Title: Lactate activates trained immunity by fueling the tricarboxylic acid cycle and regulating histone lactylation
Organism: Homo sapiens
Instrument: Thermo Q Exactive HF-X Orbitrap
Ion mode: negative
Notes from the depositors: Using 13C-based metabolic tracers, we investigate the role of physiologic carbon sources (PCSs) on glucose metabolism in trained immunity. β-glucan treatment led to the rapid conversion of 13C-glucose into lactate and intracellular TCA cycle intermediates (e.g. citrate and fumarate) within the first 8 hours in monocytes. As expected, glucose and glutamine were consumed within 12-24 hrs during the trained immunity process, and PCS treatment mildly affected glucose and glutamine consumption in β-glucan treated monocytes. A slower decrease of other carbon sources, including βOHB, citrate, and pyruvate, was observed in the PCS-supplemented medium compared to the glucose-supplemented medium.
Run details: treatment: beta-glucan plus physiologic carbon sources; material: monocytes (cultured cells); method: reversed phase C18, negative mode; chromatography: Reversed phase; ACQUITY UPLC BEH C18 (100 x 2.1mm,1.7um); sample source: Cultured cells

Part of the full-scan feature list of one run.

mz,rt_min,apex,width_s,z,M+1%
775.531,9.82,1.1e5,30,-,-
632.319,9.82,6.3e4,4,1,36
347.259,9.82,4.7e4,4,1,17
522.283,9.82,3.7e4,4,-,-
375.256,9.82,3.3e4,6,-,-
409.236,9.82,3.2e4,3,-,-
915.601,9.82,3.2e4,9,1,56
289.217,9.82,2.5e4,4,-,-
326.270,9.82,2.2e4,3,-,-
583.378,9.82,2.1e4,2,-,-
623.509,9.82,1.4e4,4,-,-
610.262,9.82,1.2e4,4,-,-
554.302,9.82,1.1e4,5,-,-
299.259,9.84,5.6e4,4,1,22
127.324,9.84,3.6e4,3,-,-
285.243,9.84,2.5e4,4,-,-
127.326,9.84,1.1e4,2,-,-
434.267,9.84,9.9e3,2,-,-
351.254,9.85,1.3e5,3,1,20
606.341,9.85,6.6e4,4,1,26
265.217,9.85,5.7e4,3,1,15
343.249,9.85,1.4e4,2,-,-
577.276,9.85,1.3e4,2,-,-
453.271,9.85,1.1e4,8,-,-
405.268,9.85,2.2e5,9,1,19
377.259,9.85,1.1e5,9,1,17
462.257,9.85,4.5e4,12,-,-
647.321,9.85,4.2e4,3,1,29
145.051,9.85,4.0e4,13,-,-
359.262,9.85,3.7e4,12,1,19
705.555,9.85,3.6e4,11,-,-
331.268,9.85,3.2e4,9,-,-
421.299,9.85,2.4e4,8,-,-
693.545,9.85,2.3e4,8,-,-
377.317,9.85,2.2e4,3,-,-
181.072,9.85,2.0e4,79,-,-
421.279,9.85,1.5e4,9,-,-
407.283,9.85,1.4e4,6,-,-
436.283,9.85,1.4e4,6,-,-
394.288,9.85,1.1e4,22,-,-
663.506,9.85,1.1e4,3,-,-
118.051,9.85,1.0e4,7,-,-
295.182,9.85,1.0e4,8,-,-
345.283,9.85,1.0e4,7,-,-
199.134,9.85,9.6e3,9,-,-
535.303,9.87,1.5e5,3,-,-
589.470,9.87,3.2e4,8,1,23
253.217,9.87,3.2e4,2,-,-
464.278,9.87,2.2e4,3,-,-
591.350,9.87,1.4e4,3,-,-
548.298,9.87,9.4e3,3,-,-
423.252,9.88,6.3e4,3,1,19
572.300,9.88,2.5e4,3,-,-
391.225,9.89,3.5e4,3,-,-
103.004,9.89,2.5e4,9,-,-
559.305,9.89,1.6e4,3,-,-
588.467,9.90,8.5e4,9,-,-
416.280,9.90,6.8e4,3,1,27
608.318,9.90,3.3e4,5,1,39
552.329,9.90,3.2e4,4,1,26
321.211,9.90,2.5e4,3,-,-
462.758,9.90,2.4e4,11,-,-
431.257,9.90,2.4e4,3,-,-
406.307,9.90,2.0e4,11,-,-
414.268,9.90,1.8e4,3,-,-
419.319,9.90,1.6e4,7,-,-
435.278,9.90,1.6e4,8,-,-
520.304,9.90,1.5e4,3,-,-
592.325,9.90,1.1e4,3,-,-
371.238,9.90,1.1e4,5,-,-
187.134,9.90,9.6e3,9,-,-
925.523,9.91,1.4e5,10,1,42
585.492,9.91,1.3e5,3,1,33
377.258,9.91,1.2e5,12,-,-
487.282,9.91,1.2e5,6,1,28
717.473,9.91,8.0e4,8,1,38
762.511,9.91,7.7e4,15,-,-
321.205,9.91,6.4e4,3,1,17
584.320,9.91,6.3e4,4,1,29
564.345,9.91,5.6e4,3,1,50
929.520,9.91,5.2e4,8,1,63
865.506,9.91,4.4e4,8,-,-
467.277,9.91,4.0e4,3,-,-
299.223,9.91,3.5e4,4,-,-
350.245,9.91,3.5e4,49,-,-
585.305,9.91,3.5e4,3,-,-
180.985,9.91,3.3e4,13,-,-
363.258,9.91,3.1e4,10,-,-
682.336,9.91,2.8e4,3,-,-
599.507,9.91,2.8e4,3,1,42
842.559,9.91,2.6e4,7,1,41
843.522,9.91,2.4e4,7,1,49
97.824,9.91,2.2e4,10,-,-
658.337,9.91,2.0e4,4,-,-
791.490,9.91,1.9e4,11,1,57
877.583,9.91,1.6e4,4,-,-
383.257,9.91,1.4e4,6,-,-
706.557,9.91,1.3e4,9,-,-
391.273,9.91,1.3e4,6,-,-
179.035,9.91,1.2e4,8,-,-
856.510,9.91,1.1e4,8,-,-
339.213,9.91,1.0e4,6,-,-
758.538,9.91,9.7e3,3,-,-
368.281,9.92,1.4e5,2,1,24
481.332,9.92,6.0e4,3,1,37
115.921,9.92,4.9e4,8,-,-
352.286,9.92,4.1e4,3,-,-
423.260,9.92,2.4e4,10,-,-
376.774,9.92,1.5e4,6,-,-
450.315,9.92,1.3e4,14,-,-
395.275,9.92,1.0e4,5,-,-
459.237,9.93,4.1e4,8,1,23
239.060,9.93,3.3e4,2,-,-
523.303,9.93,2.2e4,3,-,-
833.613,9.93,2.0e4,7,-,-
223.028,9.93,1.5e4,2,-,-
132.868,9.93,1.4e4,6,-,-
124.007,9.94,3.2e4,7,-,-
327.637,9.95,7.9e4,4,-,-
325.275,9.95,7.0e4,3,3,64
445.221,9.95,6.5e4,8,-,-
681.510,9.95,5.7e4,5,-,-
381.260,9.95,4.5e4,7,-,-
394.263,9.95,4.1e4,9,-,-
187.942,9.95,2.4e4,3,-,-
297.153,9.95,2.3e4,7,-,-
101.934,9.95,1.8e4,3,-,-
94.030,9.95,1.7e4,5,-,-
497.287,9.96,1.2e5,3,-,-
677.458,9.96,9.2e4,3,1,55
502.293,9.96,7.4e4,3,-,-
315.234,9.96,7.0e4,5,-,-
449.267,9.96,6.6e4,3,-,-
737.487,9.96,6.3e4,3,1,46
867.521,9.96,4.8e4,8,1,81
751.504,9.96,3.7e4,3,-,-
229.196,9.96,3.3e4,3,-,-
73.281,9.96,2.7e4,3,-,-
687.505,9.96,2.5e4,3,-,-
445.272,9.97,2.5e5,2,1,24
325.604,9.97,1.4e5,2,-,-
82.061,9.97,1.4e5,3,-,-
328.873,9.97,1.4e5,2,-,-
191.181,9.97,8.5e4,3,-,-
311.168,9.97,7.5e4,7,-,-
326.829,9.97,7.5e4,4,-,-
208.976,9.97,6.8e4,2,-,-
776.535,9.97,5.7e4,31,-,-
869.536,9.97,5.1e4,3,-,-
82.311,9.97,4.3e4,3,-,-
144.965,9.97,4.0e4,13,-,-
763.515,9.97,4.0e4,14,-,-
973.774,9.97,3.7e4,3,-,-
316.237,9.97,3.5e4,3,-,-
876.580,9.97,3.5e4,10,-,-
901.547,9.97,3.3e4,8,1,76
687.542,9.97,2.1e4,3,-,-
297.243,9.98,2.0e5,3,1,12
673.526,9.98,1.5e5,5,1,52
590.346,9.98,1.3e5,4,1,55
256.236,9.98,2.8e4,5,-,-
87.732,9.98,2.1e4,4,-,-
608.357,9.98,2.1e4,4,-,-
157.087,9.98,1.8e4,3,-,-
759.522,9.98,1.7e4,7,-,-
822.568,9.99,8.8e4,2,-,-
201.113,9.99,1.8e4,12,-,-
135.085,10.00,8.6e4,3,-,-
610.337,10.00,7.3e4,5,1,45
263.165,10.00,1.5e4,3,-,-
480.309,10.01,2.0e5,3,1,22
631.475,10.01,1.4e5,2,1,32
608.318,10.01,1.0e5,4,-,-
302.874,10.02,1.3e5,2,3,67
798.568,10.02,1.2e5,2,-,-
301.781,10.02,1.0e5,3,-,-
447.275,10.02,4.0e4,2,-,-
304.226,10.03,1.6e5,3,-,-
241.217,10.03,5.3e4,3,-,-
259.243,10.03,5.3e4,3,-,-
629.456,10.03,4.6e4,2,-,-
76.311,10.03,2.7e4,2,-,-
798.530,10.03,2.3e4,6,-,-
277.181,10.03,2.0e4,3,-,-
209.067,10.03,1.8e4,86,-,-
339.209,10.03,1.3e5,2,-,-
76.061,10.03,9.4e4,3,-,-
70.614,10.03,3.3e4,2,-,-
523.303,10.03,3.2e4,2,-,-
269.131,10.03,2.3e4,6,-,-
949.775,10.03,2.2e4,3,-,-
84.308,10.03,2.2e4,2,-,-
303.800,10.04,1.0e5,4,-,-
208.978,10.04,7.2e4,5,-,-
341.207,10.04,6.0e4,2,-,-
130.944,10.04,5.6e4,9,-,-
775.600,10.04,5.3e4,9,-,-
116.072,10.04,4.8e4,71,-,-
483.281,10.04,4.3e4,6,-,-
122.907,10.05,1.4e5,3,-,-
832.609,10.05,1.1e5,24,-,-
854.502,10.05,8.0e4,4,1,60
767.490,10.05,7.4e4,4,1,37
72.717,10.05,7.2e4,2,-,-
583.474,10.05,6.6e4,3,-,-
395.256,10.05,6.3e4,3,-,-
101.934,10.05,4.4e4,3,-,-
341.269,10.05,4.3e4,3,-,-
836.585,10.05,4.1e4,16,1,76
126.905,10.05,4.1e4,5,-,-
594.341,10.05,4.0e4,4,-,-
831.504,10.05,3.8e4,3,-,-
631.535,10.05,3.8e4,3,-,-
78.959,10.05,3.7e4,2,-,-
632.493,10.05,3.6e4,4,-,-
850.563,10.05,3.3e4,5,-,-
764.527,10.05,3.0e4,4,-,-
171.066,10.05,2.8e4,9,-,-
94.990,10.05,2.6e4,5,-,-
217.952,10.05,2.4e4,5,-,-
254.221,10.05,1.6e4,5,-,-
70.060,10.06,2.3e5,3,-,-
325.184,10.06,2.1e5,4,-,-
311.168,10.06,1.8e5,4,-,-
419.256,10.06,1.7e5,2,-,-
795.521,10.06,1.6e5,5,1,50
96.960,10.06,1.5e5,3,-,-
323.259,10.06,1.2e5,3,-,-
277.949,10.06,9.6e4,2,-,-
790.542,10.06,8.8e4,7,1,49
280.525,10.06,8.4e4,2,-,-
705.554,10.06,7.2e4,5,1,54
70.061,10.06,7.1e4,4,-,-
788.526,10.06,7.0e4,11,1,59
297.153,10.06,6.9e4,4,-,-
94.571,10.06,6.8e4,3,-,-
445.221,10.06,6.7e4,8,-,-
727.530,10.06,6.1e4,4,1,61
721.504,10.06,6.1e4,3,-,-
745.504,10.06,6.0e4,3,-,-
180.985,10.06,5.9e4,4,-,-
221.155,10.06,5.7e4,11,-,-
125.001,10.06,5.4e4,5,-,-
608.357,10.06,5.3e4,3,-,-
546.280,10.06,5.3e4,3,-,-
315.209,10.06,4.9e4,3,-,-
154.933,10.06,4.4e4,4,-,-
821.527,10.06,4.0e4,12,-,-
277.217,10.06,3.0e4,7,-,-
105.019,10.06,2.6e4,23,-,-
922.583,10.06,2.3e4,16,-,-
140.978,10.06,1.2e4,6,-,-
168.949,10.07,2.3e5,5,-,-
405.304,10.07,2.2e5,4,1,22
625.524,10.07,2.0e5,4,1,46
100.934,10.07,1.9e5,7,-,-
339.200,10.07,1.5e5,4,-,-
381.260,10.07,1.3e5,5,-,-
278.915,10.07,1.1e5,2,3,47
489.298,10.07,1.0e5,2,-,-
94.321,10.07,9.7e4,5,-,-
236.105,10.07,9.1e4,12,-,-
409.245,10.07,8.6e4,8,-,-
375.257,10.07,7.3e4,5,-,-
119.575,10.07,7.1e4,3,-,-
421.280,10.07,7.0e4,2,-,-
423.260,10.07,6.8e4,5,-,-
265.147,10.07,6.7e4,4,-,-
568.326,10.07,5.7e4,4,-,-
390.906,10.07,5.3e4,8,-,-
466.166,10.07,5.3e4,2,-,-
80.687,10.07,5.2e4,2,-,-
363.257,10.07,4.4e4,20,-,-
359.262,10.07,4.4e4,21,-,-
331.267,10.07,4.3e4,6,-,-
144.067,10.07,4.3e4,102,-,-
231.932,10.07,4.3e4,5,-,-
383.256,10.07,4.2e4,4,-,-
419.319,10.07,3.7e4,9,-,-
166.970,10.07,3.7e4,5,-,-
124.007,10.07,3.5e4,5,-,-
181.072,10.07,3.4e4,10,-,-
450.315,10.07,3.3e4,2,-,-
97.824,10.07,3.2e4,30,-,-
201.113,10.07,2.6e4,2,-,-
94.981,10.07,1.4e4,5,-,-
294.179,10.08,1.7e5,12,-,-
338.197,10.08,1.4e5,31,-,-
376.927,10.08,6.4e4,4,-,-
375.230,10.08,4.9e4,2,-,-
94.571,10.08,4.5e4,5,-,-
841.507,10.08,3.5e4,8,-,-
776.603,10.08,3.3e4,4,-,-
137.025,10.08,2.3e4,39,-,-
151.040,10.08,2.2e4,3,-,-
185.082,10.08,2.0e4,36,-,-
353.270,10.09,9.6e4,3,1,22
634.335,10.09,5.3e4,4,1,33
797.526,10.09,2.1e4,4,-,-
118.051,10.09,1.6e4,30,-,-
177.041,10.09,1.3e4,2,-,-
528.309,10.10,1.0e5,3,1,28
344.280,10.10,5.5e4,4,-,-
149.832,10.10,3.8e4,3,-,-
667.308,10.10,2.8e4,2,-,-
592.362,10.10,1.6e4,3,-,-
537.319,10.11,5.3e4,2,-,-
459.293,10.11,2.7e4,5,1,47
778.506,10.11,2.6e4,11,-,-
492.309,10.11,1.4e4,3,-,-
367.285,10.11,1.4e4,5,-,-
409.272,10.11,1.1e4,3,-,-
616.363,10.12,9.7e4,3,1,31
227.129,10.12,1.8e4,21,-,-
131.071,10.12,1.2e4,7,-,-
339.213,10.12,1.1e4,5,-,-
524.298,10.13,1.5e5,4,1,26
433.272,10.13,9.2e4,3,1,19
894.589,10.13,5.6e4,12,1,49
406.271,10.13,4.3e4,14,-,-
353.342,10.13,2.1e4,6,-,-
329.281,10.13,2.1e4,6,-,-
472.240,10.13,1.3e4,3,-,-
708.529,10.13,1.1e4,19,-,-
886.584,10.13,1.0e4,9,-,-
151.026,10.13,1.0e4,7,-,-
608.357,10.14,1.4e5,3,1,26
329.260,10.14,1.0e5,7,-,-
127.828,10.14,1.9e4,3,-,-
105.320,10.14,1.9e4,2,-,-
329.212,10.14,1.8e4,4,-,-
159.103,10.14,1.1e4,9,-,-
905.521,10.15,1.7e5,8,1,61
329.237,10.15,1.0e5,7,-,-
329.258,10.15,7.3e4,3,-,-
329.230,10.15,2.0e4,6,-,-
341.248,10.15,1.7e4,3,-,-
329.274,10.15,1.3e4,4,-,-
328.842,10.15,1.3e4,4,-,-
138.020,10.15,1.2e4,20,-,-
193.035,10.15,9.9e3,15,-,-
227.202,10.15,9.8e3,15,-,-
504.270,10.16,1.9e4,4,-,-
416.284,10.16,1.7e4,3,-,-
173.082,10.16,1.7e4,69,-,-
109.073,10.16,1.6e4,2,-,-
474.289,10.16,1.4e4,2,-,-
469.310,10.16,1.4e4,3,-,-
403.306,10.17,1.3e4,8,-,-
846.547,10.17,9.8e3,9,-,-
524.335,10.18,2.0e5,4,1,30
793.505,10.18,2.6e4,10,1,50
508.304,10.18,2.2e4,2,-,-
588.467,10.18,1.7e4,7,1,50
375.275,10.19,1.7e5,4,1,25
466.293,10.19,9.1e4,3,1,35
862.600,10.19,3.5e4,21,-,-
504.309,10.19,3.3e4,4,-,-
423.288,10.19,1.7e4,3,-,-
82.314,10.20,1.9e5,4,-,-
397.236,10.20,1.1e5,4,1,22
82.314,10.20,5.6e4,4,-,-
317.249,10.20,5.4e4,4,1,29
782.537,10.20,5.2e4,10,1,58
675.542,10.20,4.9e4,4,1,51
82.564,10.20,4.5e4,4,-,-
285.259,10.20,4.0e4,3,-,-
370.296,10.20,3.4e4,4,-,-
330.240,10.20,2.4e4,7,-,-
82.565,10.20,1.3e4,4,-,-
88.011,10.20,1.2e4,6,-,-
138.056,10.20,9.6e3,5,-,-
537.319,10.21,4.6e4,3,1,28
590.346,10.21,2.7e4,3,-,-
327.606,10.21,1.2e4,6,-,-
365.225,10.21,1.2e4,3,-,-
554.346,10.22,5.4e4,4,1,44
592.362,10.22,4.0e4,5,1,38
342.247,10.22,3.0e4,5,-,-
522.319,10.22,2.0e4,3,-,-
882.626,10.22,1.9e4,20,-,-
714.510,10.22,1.4e4,12,-,-
172.098,10.22,1.1e4,30,-,-
637.524,10.23,1.7e5,4,1,49
76.314,10.23,9.8e4,4,-,-
866.559,10.23,6.0e4,8,1,50
373.236,10.23,5.4e4,3,1,23
651.540,10.23,3.2e4,3,1,44
76.314,10.23,3.0e4,4,-,-
351.254,10.23,2.9e4,3,-,-
76.564,10.23,2.1e4,3,-,-
627.500,10.23,1.1e4,6,-,-
159.066,10.23,1.0e4,16,-,-
103.004,10.24,2.7e4,15,-,-
165.041,10.24,2.0e4,5,-,-
371.280,10.24,1.9e4,4,-,-
530.286,10.24,1.8e4,3,-,-
313.078,10.24,1.7e4,3,-,-
115.577,10.24,1.5e4,3,-,-
856.510,10.24,1.2e4,8,-,-
